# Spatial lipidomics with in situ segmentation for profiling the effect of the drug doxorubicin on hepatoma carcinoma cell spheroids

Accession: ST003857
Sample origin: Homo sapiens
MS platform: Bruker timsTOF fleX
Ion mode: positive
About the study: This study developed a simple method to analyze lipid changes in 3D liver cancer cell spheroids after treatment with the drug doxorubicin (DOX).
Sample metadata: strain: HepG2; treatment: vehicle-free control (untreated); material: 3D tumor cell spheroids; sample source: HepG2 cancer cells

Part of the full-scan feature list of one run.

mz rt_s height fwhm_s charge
706.528 238 4.8e3 2 1
758.559 240 5.6e3 1 1
760.574 241 6.4e3 1 1
184.070 241 2.3e4 1 1
732.544 241 6.2e3 1 1
395.111 241 1.2e4 0 1
357.972 241 5.2e3 0 1
261.084 241 4.7e3 0 -
361.967 241 9.6e3 0 1
247.084 241 5.5e3 0 1
433.233 241 5.5e3 0 1
184.070 241 1.6e4 0 -
361.967 241 7.7e3 0 -
283.065 241 7.2e3 1 -
261.084 241 5.9e3 1 1
395.110 242 2.2e4 1 -
395.111 243 9.3e3 0 -
184.070 243 8.4e3 0 -
273.035 243 2.7e4 0 1
361.967 243 1.0e4 0 1
395.111 244 1.4e4 1 1
381.813 244 1.6e4 1 -
495.707 244 1.0e4 0 -
273.035 244 1.5e4 1 1
273.035 245 1.6e4 0 1
760.575 245 1.4e4 1 1
732.544 245 9.2e3 1 1
786.590 245 6.0e3 1 1
361.967 245 5.3e3 0 -
782.556 245 5.5e3 3 1
361.967 246 5.7e3 1 -
786.590 246 7.8e3 1 -
496.715 246 1.6e4 0 -
382.820 246 1.6e4 1 -
273.035 246 1.4e4 1 1
381.813 246 1.1e4 0 -
758.559 247 5.4e3 1 1
361.967 248 9.1e3 0 -
433.233 248 5.4e3 0 1
247.085 248 5.4e3 0 1
357.973 248 4.8e3 0 1
395.111 248 1.8e4 1 1
283.065 248 7.7e3 1 1
261.084 248 6.7e3 1 1
273.035 249 1.8e4 1 1
361.967 249 4.9e3 1 -
184.070 250 1.2e4 0 -
361.967 250 1.2e4 0 1
273.035 250 2.2e4 1 1
433.233 250 5.6e3 0 1
283.056 250 4.8e3 1 1
732.544 251 8.7e3 0 1
184.070 251 1.8e4 0 -
395.111 251 1.2e4 1 -
184.070 251 2.6e4 1 -
786.590 251 6.3e3 1 1
273.035 252 1.7e4 0 1
361.967 252 5.1e3 0 -
732.544 252 1.1e4 1 1
381.813 252 6.9e3 1 -
706.529 252 5.9e3 1 1
758.559 252 4.7e3 1 1
496.715 252 1.6e4 1 1
760.575 252 1.6e4 1 1
382.820 252 1.2e4 1 1
495.707 252 6.1e3 1 -
782.557 252 8.4e3 1 1
273.035 252 1.2e4 0 1
758.560 254 5.0e3 1 1
273.035 254 2.4e4 1 1
361.967 254 6.5e3 1 -
357.973 255 5.0e3 1 1
283.065 255 4.9e3 1 -
261.084 255 4.9e3 1 1
395.111 255 1.3e4 1 1
457.013 255 4.8e3 0 -
283.056 256 4.7e3 1 1
273.035 256 2.4e4 1 1
361.967 256 1.2e4 1 1
433.233 257 7.2e3 0 1
333.014 257 5.1e3 0 1
357.972 257 4.9e3 1 1
395.111 257 1.3e4 1 1
273.035 258 1.2e4 1 -
754.525 258 4.9e3 1 1
758.559 258 4.7e3 1 1
184.070 258 2.7e4 1 1
760.575 258 1.4e4 1 1
732.544 258 9.8e3 1 1
782.556 258 7.6e3 1 1
786.590 258 6.6e3 1 1
706.529 258 4.7e3 2 1
457.014 259 5.1e3 0 -
273.035 259 1.8e4 0 1
273.035 259 1.6e4 0 1
273.035 260 1.0e4 0 -
457.013 260 5.1e3 0 -
184.070 261 2.6e4 1 -
283.065 262 5.4e3 0 -
261.084 262 5.3e3 1 1
381.813 262 1.9e4 0 -
250.916 262 5.7e3 0 -
457.013 262 4.7e3 0 -
395.110 263 2.0e4 1 1
283.056 263 6.7e3 1 1
361.967 263 1.5e4 1 1
433.233 263 8.6e3 0 1
344.965 263 6.2e3 1 1
357.973 263 5.7e3 1 1
395.110 263 8.0e3 0 -
184.070 263 1.3e4 1 -
395.110 264 9.0e3 1 1
273.035 265 2.0e4 0 1
366.104 265 1.0e4 1 -
273.035 266 1.5e4 0 1
760.574 266 1.6e4 2 1
732.544 266 1.1e4 3 1
758.559 266 5.0e3 3 -
706.528 266 6.8e3 2 -
782.556 266 7.4e3 2 1
381.813 268 1.8e4 0 -
495.707 268 1.3e4 0 -
760.574 268 1.3e4 1 -
732.544 268 1.3e4 1 1
786.590 268 7.9e3 1 1
758.559 268 7.0e3 1 1
433.233 268 5.8e3 0 1
706.528 268 4.6e3 1 1
273.035 268 2.3e4 0 1
261.084 269 5.1e3 1 1
395.110 270 2.5e4 1 1
433.233 270 7.3e3 1 -
247.084 270 5.4e3 0 1
361.967 270 1.8e4 1 1
250.915 270 1.1e4 0 -
357.973 270 7.8e3 0 1
375.983 270 5.1e3 0 1
344.964 270 6.6e3 1 1
395.111 271 7.6e3 1 1
360.701 272 9.5e3 0 -
495.707 272 8.8e3 0 -
246.806 272 6.0e3 0 -
184.070 272 2.2e4 1 1
273.035 272 1.2e4 1 1
366.104 273 1.0e4 1 1
706.529 273 5.2e3 1 1
782.556 274 8.4e3 1 1
754.526 274 5.3e3 1 1
273.035 274 1.2e4 0 1
732.544 274 1.1e4 1 1
395.110 274 8.2e3 1 1
706.528 274 5.1e3 1 1
760.574 274 1.4e4 1 1
786.590 274 6.5e3 1 1
758.559 274 4.9e3 1 1
732.544 275 9.9e3 1 1
758.559 275 5.3e3 1 1
273.035 275 2.7e4 0 1
261.084 276 6.9e3 1 1
395.110 277 2.5e4 1 1
357.973 277 6.5e3 1 1
344.964 277 7.1e3 1 -
362.973 277 6.5e3 1 -
361.967 278 1.8e4 1 -
433.233 278 6.4e3 1 1
250.916 278 5.5e3 0 -
758.559 278 7.5e3 1 1
283.056 278 7.1e3 0 1
733.547 278 6.7e3 0 1
395.111 279 1.3e4 1 1
283.065 279 4.7e3 0 -
754.526 280 5.5e3 2 1
808.571 280 4.7e3 1 1
782.556 280 9.5e3 2 1
273.035 280 9.4e3 1 1
786.590 280 6.1e3 2 -
706.528 280 6.0e3 2 -
760.574 281 1.4e4 1 1
732.544 281 1.1e4 1 1
496.715 282 2.6e4 0 -
382.820 282 1.9e4 0 -
381.813 282 1.3e4 0 -
495.707 282 9.1e3 0 -
261.084 283 4.8e3 1 1
395.111 284 1.7e4 1 1
361.967 285 1.3e4 0 1
357.972 285 6.2e3 1 1
344.964 285 5.1e3 1 1
184.070 285 1.3e4 0 -
732.544 285 9.3e3 1 -
758.559 285 5.5e3 1 1
273.035 285 2.6e4 1 1
433.233 285 4.8e3 1 -
760.574 286 1.1e4 1 -
786.590 286 5.9e3 1 1
366.104 286 8.3e3 1 1
395.111 286 7.6e3 1 1
760.575 286 1.6e4 1 1
732.544 286 1.2e4 1 1
786.590 286 9.2e3 1 1
758.559 286 6.1e3 1 1
754.525 287 5.9e3 2 1
782.557 287 8.8e3 3 1
706.529 288 7.0e3 1 -
496.715 288 1.6e4 0 -
382.820 288 1.2e4 0 -
381.813 288 8.0e3 0 -
495.707 288 5.2e3 0 -
786.590 289 6.4e3 1 1
381.813 289 1.9e4 1 -
457.014 289 1.0e4 0 1
273.035 291 1.5e4 1 1
395.111 292 2.5e4 1 -
365.100 292 2.0e4 0 1
184.070 292 8.8e3 0 -
357.972 292 5.7e3 0 1
433.233 292 8.1e3 0 1
344.965 292 8.1e3 0 -
361.967 292 2.1e4 0 1
361.967 293 1.1e4 1 1
357.973 293 6.6e3 0 1
433.233 293 5.1e3 0 1
333.014 293 4.9e3 1 1
760.575 294 1.5e4 1 1
732.544 294 1.2e4 1 1
786.590 294 7.0e3 1 1
273.035 294 1.8e4 0 1
758.559 294 5.8e3 1 1
361.967 294 4.7e3 0 1
273.035 295 1.2e4 0 1
734.558 295 5.0e3 1 1
706.529 295 8.2e3 1 1
782.557 296 7.8e3 1 1
754.526 296 5.4e3 1 1
366.104 298 1.4e4 2 1
261.084 298 6.5e3 2 1
395.110 298 1.4e4 2 1
357.972 299 8.3e3 0 1
247.084 299 6.0e3 0 1
333.014 299 4.8e3 0 1
375.983 299 4.7e3 0 1
344.964 299 7.8e3 1 1
433.233 299 9.5e3 0 1
250.915 299 6.3e3 0 -
361.967 300 2.2e4 1 1
732.544 300 6.9e3 0 -
760.574 300 5.9e3 0 -
273.035 300 2.6e4 1 1
357.972 300 7.3e3 0 1
333.014 300 5.7e3 0 1
395.111 300 8.9e3 1 1
760.575 301 1.8e4 1 1
732.544 301 1.5e4 1 1
786.590 301 9.4e3 1 1
758.559 301 6.8e3 1 1
273.035 301 1.2e4 0 1
273.035 302 1.9e4 1 1
361.967 302 5.1e3 1 1
273.035 303 1.2e4 1 1
734.558 303 4.9e3 2 1
706.529 303 8.4e3 1 -
782.556 303 7.5e3 1 -
754.526 304 5.3e3 1 1
273.035 304 1.9e4 0 1
361.967 304 5.4e3 0 1
261.084 305 5.0e3 2 1
395.111 306 1.2e4 2 1
283.056 306 6.0e3 1 1
357.973 307 5.0e3 1 1
344.964 307 1.2e4 1 1
361.967 307 2.4e4 1 -
362.973 307 1.0e4 1 1
433.233 307 9.2e3 1 1
433.233 308 7.6e3 1 1
247.085 308 5.6e3 0 1
333.014 308 5.1e3 0 1
357.973 308 6.1e3 0 1
250.915 308 4.9e3 0 -
283.056 308 5.6e3 0 1
395.111 308 7.5e3 1 1
760.575 309 1.6e4 1 1
732.544 309 1.2e4 2 1
786.590 309 7.9e3 1 1
758.559 309 6.3e3 2 1
361.967 309 5.0e3 0 -
273.035 309 1.4e4 1 -
734.558 310 5.8e3 1 1
496.715 311 1.2e4 1 1
382.820 311 1.1e4 1 1
381.813 311 6.8e3 1 -
760.575 311 1.2e4 1 -
732.544 311 1.0e4 1 1
782.557 311 8.7e3 2 1
706.528 311 7.6e3 1 -
754.526 311 5.9e3 2 1
728.510 311 4.8e3 1 1
786.590 312 6.1e3 1 1
283.065 312 5.9e3 1 -
395.111 313 1.6e4 2 -
261.084 313 6.5e3 2 1
357.972 313 5.1e3 0 1
333.014 313 4.9e3 2 -
357.973 314 6.9e3 1 1
247.084 314 5.2e3 1 1
375.983 314 4.9e3 1 1
250.915 314 7.9e3 0 -
361.967 315 2.0e4 1 -
344.965 315 9.6e3 1 1
362.973 315 8.2e3 1 1
333.014 315 5.4e3 0 1
382.820 315 2.0e4 0 -
496.715 315 1.4e4 0 -
381.813 315 1.3e4 0 -
495.707 315 6.0e3 0 -
366.104 316 9.9e3 0 1
395.111 316 9.5e3 0 1
732.544 316 1.1e4 1 1
758.559 316 5.9e3 1 -
760.575 317 1.6e4 1 1
786.591 317 6.7e3 1 1
273.035 317 1.8e4 0 1
395.111 317 9.0e3 0 1
782.557 317 8.3e3 1 1
754.526 317 5.4e3 1 1
273.035 318 1.5e4 0 -
760.575 318 1.4e4 1 1
706.529 318 9.9e3 1 -
734.559 318 6.8e3 1 1
361.967 318 5.1e3 0 1
728.511 318 5.0e3 1 1
782.556 319 7.6e3 2 -
754.526 319 5.1e3 2 1
786.590 319 6.3e3 1 -
273.035 319 1.1e4 0 1
273.035 320 1.2e4 0 1
361.967 320 4.9e3 0 -
273.035 321 1.8e4 1 1
261.084 321 7.1e3 2 1
357.972 321 5.2e3 0 1
395.110 321 1.9e4 1 1
457.013 322 4.9e3 1 -
361.967 322 2.1e4 0 1
433.233 322 1.1e4 0 1
344.965 322 8.2e3 0 1
732.544 322 4.7e3 0 1
357.972 322 6.3e3 1 1
361.967 323 1.0e4 0 -
247.084 323 5.2e3 0 1
357.973 323 6.3e3 0 1
395.111 324 5.9e3 1 1
273.035 324 1.5e4 1 1
786.590 324 8.0e3 1 -
782.557 324 8.4e3 1 -
754.526 324 5.5e3 1 1
760.575 324 1.7e4 2 1
732.544 324 1.3e4 1 1
758.559 324 6.6e3 1 1
273.035 325 1.9e4 0 1
273.035 325 8.6e3 0 1
728.510 326 6.0e3 1 1
756.540 326 5.1e3 1 1
706.529 326 1.1e4 1 1
734.559 326 8.7e3 1 1
273.036 326 1.2e4 0 1
273.035 327 2.6e4 0 1
732.544 327 1.2e4 1 -
786.590 327 6.7e3 0 1
311.240 327 5.5e3 0 -
758.559 327 5.3e3 1 1
361.967 327 5.0e3 0 1
273.035 327 2.0e4 0 1
733.547 327 5.5e3 0 -
457.013 328 9.6e3 0 -
283.065 328 7.9e3 1 -
273.035 329 1.7e4 1 1
395.111 329 1.8e4 1 1
261.084 329 7.5e3 1 -
239.102 329 4.6e3 2 -
273.035 330 2.3e4 1 1
361.967 330 1.1e4 1 1
357.972 330 6.2e3 0 1
395.111 331 6.3e3 1 -
273.035 331 1.6e4 0 1
786.590 332 6.4e3 1 -
273.035 332 1.1e4 0 1
732.544 332 9.8e3 1 1
754.526 332 4.7e3 1 -
760.575 333 1.5e4 1 1
706.529 333 1.1e4 1 1
734.559 333 8.4e3 1 1
728.511 333 4.8e3 2 1
457.013 334 1.2e4 0 -
273.035 334 9.8e3 0 1
782.557 335 7.9e3 1 1
273.035 335 1.3e4 0 1
457.013 335 8.1e3 0 -
786.590 335 6.2e3 1 1
283.065 336 6.4e3 1 1
184.070 336 1.7e4 1 1
261.084 337 7.7e3 1 -
